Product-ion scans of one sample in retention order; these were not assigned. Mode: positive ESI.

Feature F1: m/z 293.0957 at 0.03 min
m/z 114.0545(19); 115.9602(33); 132.0741(100); 160.0546(71); 291.3051(34)

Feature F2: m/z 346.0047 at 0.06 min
m/z 82.0304(6); 90.9363(4); 96.0577(5); 97.0734(13); 99.0900(6); 99.9441(11); 107.9737(7); 111.0843(7); 112.0945(31); 113.9597(7); 130.9709(6); 133.9789(6); 134.9579(5); 159.0191(5); 186.0175(6); 189.0054(5); 204.9974(5); 230.0293(7); 258.2636(6); 300.0491(5); 301.8976(5); 302.0201(100)

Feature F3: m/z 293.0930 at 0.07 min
m/z 88.0331(35); 101.0371(11); 114.0519(100); 115.0539(5); 115.8945(20); 115.9481(17); 116.0390(15); 132.0605(74); 159.9115(19); 160.1493(15); 285.3517(21); 291.1234(34)

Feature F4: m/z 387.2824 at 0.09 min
m/z 97.0571(26); 98.0730(5); 101.0552(7); 105.0759(5); 107.0862(6); 109.0638(22); 113.9994(7); 123.0877(7); 154.9831(4); 165.9899(7); 269.7849(1); 271.1938(5); 289.2098(8); 289.3318(5); 307.0326(5); 337.0381(7); 355.0356(5); 369.8341(1); 369.9811(1); 387.2878(100)

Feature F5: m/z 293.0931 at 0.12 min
m/z 61.9987(6); 101.0525(22); 102.0494(34); 107.8947(23); 113.9773(15); 114.0479(67); 115.9738(6); 116.9549(24); 132.0677(24); 133.0992(20); 147.0988(34); 160.0593(100); 293.0927(82)

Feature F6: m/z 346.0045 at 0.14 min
m/z 83.9433(15); 97.0790(17); 98.0746(27); 99.0835(36); 99.9417(17); 111.0895(16); 112.1025(95); 113.9605(9); 115.0098(20); 115.9719(13); 130.9687(10); 131.9592(19); 133.9871(15); 146.9970(14); 170.9888(14); 180.0399(10); 248.0195(13); 258.0232(26); 286.0242(15); 301.0339(18); 302.0135(100); 328.0811(18)

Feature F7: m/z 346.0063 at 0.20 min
m/z 97.0008(6); 97.0734(15); 99.0809(6); 99.9475(11); 100.0850(11); 111.1151(11); 112.0138(6); 112.0959(100); 113.0893(5); 115.9507(7); 116.0188(7); 125.9855(12); 130.9697(9); 132.9964(8); 157.0075(11); 171.0360(8); 258.0312(19); 279.0807(10); 302.0131(59); 303.0502(8); 304.0216(8); 317.8464(5)

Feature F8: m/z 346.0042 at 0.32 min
m/z 97.0724(18); 98.9456(10); 100.9465(11); 111.0855(23); 112.0984(71); 113.0937(10); 115.9786(11); 119.9706(16); 125.9625(13); 143.9943(11); 148.0066(7); 171.0092(16); 172.0331(11); 228.0412(13); 258.0302(41); 259.0413(9); 261.0188(17); 302.0277(100); 302.9494(14); 303.0379(12); 304.0272(12); 330.0005(7)

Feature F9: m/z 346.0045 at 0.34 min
m/z 97.0797(8); 99.0878(10); 111.0844(30); 111.9315(6); 112.0954(68); 114.9492(5); 115.9935(11); 116.8732(4); 117.0465(10); 131.9732(13); 133.9844(12); 139.9979(5); 145.9830(9); 156.0950(8); 156.9882(8); 258.0225(9); 270.8607(12); 283.8432(6); 302.0194(100); 303.0112(18); 304.0346(4); 346.0062(22)

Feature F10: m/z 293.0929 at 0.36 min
m/z 86.0512(19); 97.0635(18); 102.0538(39); 132.0672(100); 133.9617(20); 134.9531(18); 160.0612(23); 161.0588(17); 226.9439(8)

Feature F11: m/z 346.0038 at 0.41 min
m/z 95.0578(8); 97.0653(26); 97.9607(9); 111.0858(14); 112.1000(48); 112.9407(5); 113.0991(8); 128.9481(5); 136.0546(12); 159.9597(11); 186.0694(9); 258.0270(39); 259.0193(8); 273.9949(10); 284.2354(4); 290.1133(6); 300.3159(5); 302.0138(100); 303.0129(9); 305.1514(4); 307.0398(4)

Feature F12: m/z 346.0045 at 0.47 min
m/z 97.0725(39); 98.0725(29); 99.1248(6); 111.0944(10); 112.1046(38); 116.9822(4); 122.0432(4); 131.9707(10); 236.8899(4); 258.0272(18); 258.2031(10); 259.0290(7); 302.0153(100); 302.7816(4); 303.0265(7); 305.0345(10); 310.0174(5)

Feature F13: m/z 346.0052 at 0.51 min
m/z 97.0715(13); 98.0801(26); 111.0896(40); 112.0948(45); 116.9638(11); 125.9882(8); 127.9713(13); 132.1151(9); 165.0164(9); 186.0406(12); 258.0302(30); 259.0188(23); 259.9995(16); 284.0239(13); 299.0539(10); 302.0156(100); 302.3578(6); 303.0174(25); 305.7207(9); 314.1839(9); 331.0426(9); 343.9924(10)

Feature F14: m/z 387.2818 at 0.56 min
m/z 95.0787(24); 96.9041(4); 97.0641(74); 105.0726(16); 109.0778(73); 110.0616(19); 271.2076(100); 271.7162(5); 272.7484(4); 282.8407(17); 289.3569(20); 291.2261(29); 294.8049(8); 311.0337(14); 319.2430(5); 346.9956(19); 349.0347(12); 356.0180(25); 367.3215(19); 383.2170(8); 385.3242(23)

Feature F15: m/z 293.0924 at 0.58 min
m/z 86.0463(20); 87.0391(23); 100.9257(10); 102.0522(35); 105.9646(13); 108.8428(26); 114.0583(44); 132.0562(27); 132.1738(4); 160.0555(100); 161.0598(24); 186.7801(18); 247.0872(22); 291.2570(37); 293.0894(38)

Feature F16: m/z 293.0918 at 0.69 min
m/z 88.0351(23); 99.0438(21); 114.0481(51); 115.0506(23); 116.9787(13); 132.0629(46); 160.0592(100); 293.0879(17)

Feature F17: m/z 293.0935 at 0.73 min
m/z 74.9049(3); 102.0473(72); 113.9721(13); 114.0514(100); 132.0669(44); 160.0580(39); 161.0478(30); 247.1969(20); 293.0927(62)

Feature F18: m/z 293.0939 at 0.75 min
m/z 88.0281(7); 103.0545(4); 114.0461(75); 132.0662(100); 159.9363(6); 160.0639(47)

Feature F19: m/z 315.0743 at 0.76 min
m/z 114.0593(100); 120.9045(63); 178.9835(60)

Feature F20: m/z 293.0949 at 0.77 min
m/z 101.0454(21); 102.0430(22); 114.0271(28); 115.9508(46); 131.9667(8); 132.0630(100); 160.0500(20)

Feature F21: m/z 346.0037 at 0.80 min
m/z 97.0680(15); 111.0879(40); 112.0966(64); 112.9909(9); 115.9806(13); 117.9612(11); 127.9792(9); 154.0149(7); 257.0405(12); 258.0287(32); 259.0324(4); 282.9310(8); 284.8624(5); 294.9589(11); 302.0145(100); 303.0291(11); 320.2964(6)

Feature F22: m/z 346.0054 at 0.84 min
m/z 97.0730(21); 98.0795(19); 99.0743(14); 102.9437(15); 110.9746(17); 111.0860(15); 112.0953(64); 114.9035(5); 121.0676(15); 121.9435(7); 128.9818(16); 130.9505(15); 145.9876(21); 172.0253(12); 258.0376(38); 263.0117(14); 300.0450(15); 301.1155(5); 302.0157(100); 303.6822(6); 304.0262(18); 346.0012(21)

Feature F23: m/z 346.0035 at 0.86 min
m/z 91.9482(13); 96.9690(10); 97.0700(20); 99.0887(9); 101.9575(23); 111.0859(16); 112.0954(100); 113.1057(11); 114.9328(15); 124.9780(13); 127.9710(9); 130.9634(4); 142.9519(10); 234.7506(5); 258.0399(27); 259.0229(15); 285.0427(11); 299.1400(10); 302.0223(82); 303.0407(10); 346.0070(14)

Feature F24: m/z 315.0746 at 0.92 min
m/z 119.0342(37); 254.0971(12); 295.7097(12); 315.0789(100)

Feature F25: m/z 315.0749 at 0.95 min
m/z 289.0685(18); 313.3875(10); 315.0727(100)

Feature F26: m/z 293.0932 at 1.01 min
m/z 75.1023(5); 102.0527(18); 114.0512(7); 132.0666(100); 132.9140(3); 133.9803(11); 134.0583(13); 149.0229(6); 160.0578(14); 247.1087(9)

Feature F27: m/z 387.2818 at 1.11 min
m/z 97.0671(21); 107.0737(15); 109.0620(30); 133.0970(16); 134.9147(10); 248.9295(7); 271.1942(27); 292.7911(7); 295.2578(14); 298.9404(12); 316.9381(9); 323.9960(15); 329.7223(6); 345.9861(20); 359.9293(7); 368.9016(12); 385.1610(20); 385.4663(4); 387.2860(100)

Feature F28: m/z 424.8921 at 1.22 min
m/z 96.9138(56); 119.9961(24); 164.0240(21); 256.9404(22); 264.8634(42); 285.9810(24); 288.9224(100); 295.9189(23); 304.8929(19); 306.7495(24); 308.9832(24); 317.0725(19); 332.9476(27); 355.0664(22); 356.9569(29); 358.0140(22); 367.0695(23); 368.9481(29); 370.9256(21); 380.7690(22); 380.9614(33); 418.7973(22)

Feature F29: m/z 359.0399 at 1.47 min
m/z 112.8921(2); 124.9141(2); 169.1702(1); 211.9377(1); 226.9818(2); 255.0316(2); 257.0492(3); 269.0428(23); 270.0611(5); 271.0552(2); 283.0940(2); 287.0508(5); 297.0356(2); 298.9637(2); 299.3551(2); 301.0397(11); 315.0538(5); 316.1359(2); 323.0138(3); 325.0516(2); 341.0507(3); 359.0441(100)

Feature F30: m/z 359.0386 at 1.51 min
m/z 104.9759(2); 132.0051(4); 134.0295(2); 138.0521(2); 144.9816(2); 243.0297(1); 257.0563(1); 261.1023(1); 269.0471(16); 270.0553(2); 271.0581(1); 286.9239(1); 287.0824(1); 288.0636(5); 298.3195(1); 301.0409(2); 302.0336(2); 313.0881(1); 341.0729(2); 342.0240(2); 357.0308(2); 359.0414(100)

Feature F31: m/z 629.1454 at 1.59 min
m/z 279.0568(6); 315.0788(13); 337.0616(100); 338.0612(11)

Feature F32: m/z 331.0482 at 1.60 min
m/z 107.0282(6); 210.8610(7); 211.1964(3); 269.0445(20); 269.2517(1); 285.0202(6); 287.0629(16); 305.0712(5); 325.0008(6); 329.1477(1); 329.2669(3); 331.0529(100)

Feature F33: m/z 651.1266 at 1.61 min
m/z 269.0509(15); 301.0303(5); 315.0774(100); 316.0805(10); 337.0532(4); 359.0408(54); 360.0465(6); 381.0187(4); 651.1230(21)

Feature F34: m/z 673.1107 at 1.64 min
m/z 136.0560(2); 255.0496(3); 279.0613(7); 287.0646(5); 293.0670(3); 315.0776(42); 316.0845(5); 322.2096(2); 323.0081(4); 331.0515(9); 337.0554(32); 338.0546(7); 346.9778(2); 353.0101(3); 359.0403(9); 381.0203(22); 402.9854(5); 418.9775(4); 494.9756(3); 495.9433(2); 526.0750(2); 673.1141(100)

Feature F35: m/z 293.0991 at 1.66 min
m/z 101.0443(6); 102.0515(18); 114.0523(39); 115.0584(3); 132.0648(100); 133.0675(8); 160.0602(49); 293.0984(21)

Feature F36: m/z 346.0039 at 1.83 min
m/z 97.0704(96); 98.0863(25); 111.0953(29); 112.0995(64); 113.0911(23); 116.8349(5); 131.9763(35); 158.9536(23); 258.0315(34); 259.0241(46); 302.0074(100); 302.2910(15); 303.0043(23); 329.0491(28)

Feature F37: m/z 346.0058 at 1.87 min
m/z 85.0665(6); 96.0655(11); 111.0763(7); 112.0962(57); 113.1081(11); 113.9533(8); 118.9868(16); 121.0373(18); 145.9887(8); 146.9505(15); 230.0660(9); 258.0286(43); 300.0236(8); 302.0130(100); 302.8589(4); 303.2249(9); 304.2283(3); 328.8049(5); 343.0583(6); 344.2165(13)

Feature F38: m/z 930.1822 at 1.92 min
m/z 232.1216(29); 293.0992(100); 293.7904(10); 294.0926(32); 295.0993(32); 312.7912(16); 317.8520(15); 337.0536(59); 348.0707(47); 348.6680(10); 489.6831(15); 496.2104(23); 539.2684(18); 585.1547(9); 633.5973(23); 639.0860(43); 639.2526(30); 640.1385(32); 641.1128(23); 667.0892(24); 668.1181(14); 705.2791(39)

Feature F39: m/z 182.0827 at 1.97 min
m/z 90.0336(4); 91.0489(100); 93.0468(5); 94.0226(5); 95.0442(51); 96.0448(6); 102.0371(4); 103.0484(11); 107.0462(68); 108.0473(16); 118.0628(9); 119.0471(71); 120.0869(6); 121.0526(7); 123.0402(41); 124.0455(12); 125.0528(4); 136.0766(52); 137.0725(21); 138.0783(3); 147.0642(5)

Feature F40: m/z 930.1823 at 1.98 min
m/z 293.0978(65); 294.0969(100); 295.0955(48); 295.1836(28); 315.0751(96); 319.1627(7); 327.2426(14); 346.1104(23); 348.0565(23); 350.3705(10); 359.0342(23); 509.9534(26); 570.4011(17); 620.9460(20); 629.1226(15); 632.2576(24); 639.1095(63); 640.1239(32); 640.2647(17); 641.1302(17); 713.0101(9); 893.0446(14)

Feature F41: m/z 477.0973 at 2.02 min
m/z 111.0844(9); 112.1018(19); 132.0961(12); 155.8987(7); 165.0069(11); 189.0258(9); 258.0348(12); 260.0406(11); 300.0238(9); 301.6902(5); 301.8897(5); 302.0213(77); 303.0288(13); 312.9767(9); 315.1505(6); 344.0021(10); 345.7606(6); 346.0077(100); 346.7797(6); 347.0279(23); 349.0242(8); 359.0504(8)

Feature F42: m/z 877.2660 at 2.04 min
m/z 116.0699(33); 154.9793(22); 293.1019(39); 293.1812(21); 294.1064(100); 295.1031(28); 295.8379(11); 296.1939(18); 305.2430(8); 308.8987(6); 315.0789(36); 317.0643(25); 337.0627(27); 642.1206(11); 651.0966(22); 741.6520(9)

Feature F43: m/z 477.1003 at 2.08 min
m/z 110.9743(8); 112.1132(6); 130.9923(10); 143.9667(4); 302.0229(41); 303.0214(13); 327.9582(6); 343.1171(4); 344.0598(6); 346.0032(100); 346.6785(6); 347.0205(12); 355.0142(11); 366.6686(3); 448.9778(4); 460.2061(4)

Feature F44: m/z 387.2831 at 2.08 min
m/z 85.8894(4); 109.0578(100); 125.0118(29); 137.0667(29); 259.9496(5); 271.1953(75); 271.7827(20); 280.9749(12); 289.2650(23); 313.7881(9); 329.9532(9); 370.3348(11); 387.2854(93)

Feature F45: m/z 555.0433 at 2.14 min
m/z 112.0165(26); 122.0580(21); 125.0005(41); 126.9968(28); 258.0179(13); 277.0322(16); 283.0466(21); 293.0868(46); 294.0941(15); 296.0632(55); 308.0703(14); 324.0556(100); 325.0557(13); 326.0609(18); 345.9906(21); 352.0411(25); 354.0434(12); 368.0436(35); 396.0447(69); 397.0481(13); 398.0259(13); 414.9368(14)

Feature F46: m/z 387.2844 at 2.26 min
m/z 96.0261(11); 97.0610(17); 109.0606(45); 123.0816(14); 129.0471(9); 143.1009(10); 253.1804(10); 271.7598(5); 283.2809(17); 289.2168(12); 300.0230(7); 303.0147(6); 317.0287(7); 345.8539(14); 387.2865(100)

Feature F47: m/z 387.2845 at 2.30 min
m/z 91.0418(15); 96.0389(16); 97.0328(11); 109.0670(20); 110.0733(14); 112.0980(18); 113.0783(10); 116.9613(14); 243.7407(7); 252.7189(5); 253.1808(11); 271.2134(9); 289.2096(13); 291.2348(14); 303.3605(5); 317.0460(10); 337.0042(9); 353.1886(11); 379.2565(2); 387.2860(100)

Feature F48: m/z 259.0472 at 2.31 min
m/z 97.9852(22); 98.9935(6); 99.9953(5); 108.0477(7); 112.0417(8); 116.0312(6); 124.8814(4); 125.0092(25); 125.8714(4); 126.0102(100); 127.0073(8); 128.0120(8); 140.0385(8); 144.0105(8); 156.0134(6)

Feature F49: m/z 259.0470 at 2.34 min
m/z 97.9893(7); 98.9983(4); 101.0873(9); 112.9940(6); 116.0323(8); 117.0189(6); 125.0090(32); 126.0098(100); 127.0061(7); 128.0046(9); 141.9910(5); 144.0162(20); 252.9484(3)

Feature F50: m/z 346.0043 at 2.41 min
m/z 97.0675(24); 100.0828(8); 111.0876(28); 112.0979(100); 113.1050(7); 114.9303(10); 115.9727(23); 116.9802(7); 128.9819(7); 131.9717(7); 142.9848(8); 148.0005(6); 164.0003(6); 188.0454(8); 228.0151(8); 230.0107(8); 258.0314(10); 259.0191(8); 269.1125(8); 301.6998(10); 302.0140(97); 303.0292(21)

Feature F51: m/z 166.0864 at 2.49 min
m/z 91.0481(18); 92.0465(7); 102.0476(14); 103.0512(61); 104.0607(13); 107.0428(5); 118.0607(4); 120.0785(100); 121.0832(5); 131.0459(3)

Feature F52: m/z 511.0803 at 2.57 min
m/z 100.9505(6); 103.0498(5); 112.1091(5); 120.0785(32); 128.9831(6); 145.0099(6); 172.0632(5); 258.0968(7); 286.9911(4); 300.0084(4); 302.0165(56); 303.0156(8); 344.0082(12); 346.0128(100); 347.0230(11); 347.1517(6); 349.0062(8); 377.1598(5); 382.0917(6); 400.0201(5); 433.2469(4); 462.1504(4)

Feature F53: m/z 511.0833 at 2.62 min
m/z 103.0461(9); 112.0473(6); 112.1040(20); 113.1091(7); 114.9658(7); 120.0781(35); 131.0539(7); 258.0362(7); 288.0072(7); 293.0857(6); 300.0407(9); 301.1212(5); 302.0222(56); 302.7365(3); 320.9984(12); 344.0099(11); 345.7016(5); 346.0131(100); 347.0167(20); 347.9938(6); 348.9988(7); 407.1971(7)

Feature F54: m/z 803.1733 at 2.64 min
m/z 114.0406(4); 160.0537(24); 259.0304(6); 292.7499(3); 292.9713(4); 293.0951(100); 294.0923(36); 295.1095(18); 297.6853(3); 302.0022(5); 347.0364(7); 385.9212(5); 400.1935(3); 458.9882(6); 532.0895(4); 638.0875(4); 638.1984(6); 638.6559(3); 639.1229(12); 640.0827(6); 760.8391(5)

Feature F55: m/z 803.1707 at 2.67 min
m/z 113.0612(7); 161.0750(9); 291.9084(4); 293.0920(100); 294.0958(14); 294.9696(5); 315.0623(3); 343.0151(7); 366.1311(7); 563.6500(6); 638.1026(21); 638.3516(4); 639.1611(9); 639.3061(10); 640.0866(8); 641.4697(3); 690.9956(6)

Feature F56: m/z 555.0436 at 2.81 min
m/z 98.9690(26); 102.0789(27); 105.0397(26); 112.0197(18); 125.0026(40); 132.0662(17); 139.0267(21); 156.0169(19); 157.0406(21); 293.0873(94); 294.0075(22); 302.0406(17); 324.0565(100); 328.9095(27); 352.0596(15); 365.0074(26); 368.0379(32); 390.1597(14); 396.0364(15); 409.9438(18); 411.1111(23); 517.2713(22)

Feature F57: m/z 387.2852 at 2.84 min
m/z 96.0824(34); 97.0629(26); 109.0083(11); 109.0630(74); 109.9528(38); 110.0627(34); 125.0967(44); 144.1105(34); 247.8208(10); 271.2041(100); 273.9538(31); 290.2122(25); 302.0154(45); 303.0143(26); 306.0810(27); 342.1350(20); 351.2431(13); 351.7661(27); 354.0338(18)

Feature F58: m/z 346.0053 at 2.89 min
m/z 84.9532(7); 95.0595(16); 97.0737(42); 98.9729(8); 99.0863(28); 99.9786(7); 110.0668(10); 111.1035(17); 112.0967(89); 113.1101(8); 115.9753(12); 116.9850(11); 136.0691(9); 142.0089(8); 160.0414(9); 258.0368(34); 259.0836(10); 261.0115(8); 300.0274(7); 302.0215(100); 303.1315(9); 304.0235(21)

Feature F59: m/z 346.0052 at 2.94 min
m/z 95.0560(5); 97.0726(31); 98.0808(7); 99.0898(24); 99.9584(12); 100.9444(7); 110.9694(6); 111.0878(15); 112.0985(55); 113.1011(5); 114.9351(6); 162.0033(5); 171.9809(6); 174.0117(5); 217.0477(6); 258.0250(28); 299.0569(6); 301.0209(5); 302.0220(100); 303.0257(15); 304.0148(5); 329.2043(5)

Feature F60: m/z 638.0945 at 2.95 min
m/z 114.0555(4); 132.0621(17); 293.0944(100); 294.1039(12); 303.0211(3); 347.0239(6)

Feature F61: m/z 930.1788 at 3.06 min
m/z 160.0712(21); 250.7432(8); 293.0960(100); 294.1413(37); 295.0971(56); 351.0153(29); 471.2111(15); 588.1327(7); 639.1074(20); 639.8002(14); 640.0862(44); 640.8662(15); 646.8892(14); 647.7180(5); 687.0496(26); 754.0798(12); 791.3480(21); 799.9371(37); 815.8884(21); 893.7493(23)

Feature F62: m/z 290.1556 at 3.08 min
m/z 96.0343(3); 101.0524(13); 102.0511(36); 114.0569(72); 115.0524(15); 125.0006(14); 132.0620(100); 160.0522(59); 162.0351(5); 290.1551(25)

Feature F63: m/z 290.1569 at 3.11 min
m/z 100.9785(10); 102.0590(21); 114.0577(31); 115.0496(12); 129.0635(30); 131.9380(6); 132.0648(69); 133.8828(9); 160.0574(60); 271.2726(12); 288.1545(17); 290.1552(100)

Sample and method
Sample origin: Homo sapiens
Instrument: micrOTOF-Q II
Title: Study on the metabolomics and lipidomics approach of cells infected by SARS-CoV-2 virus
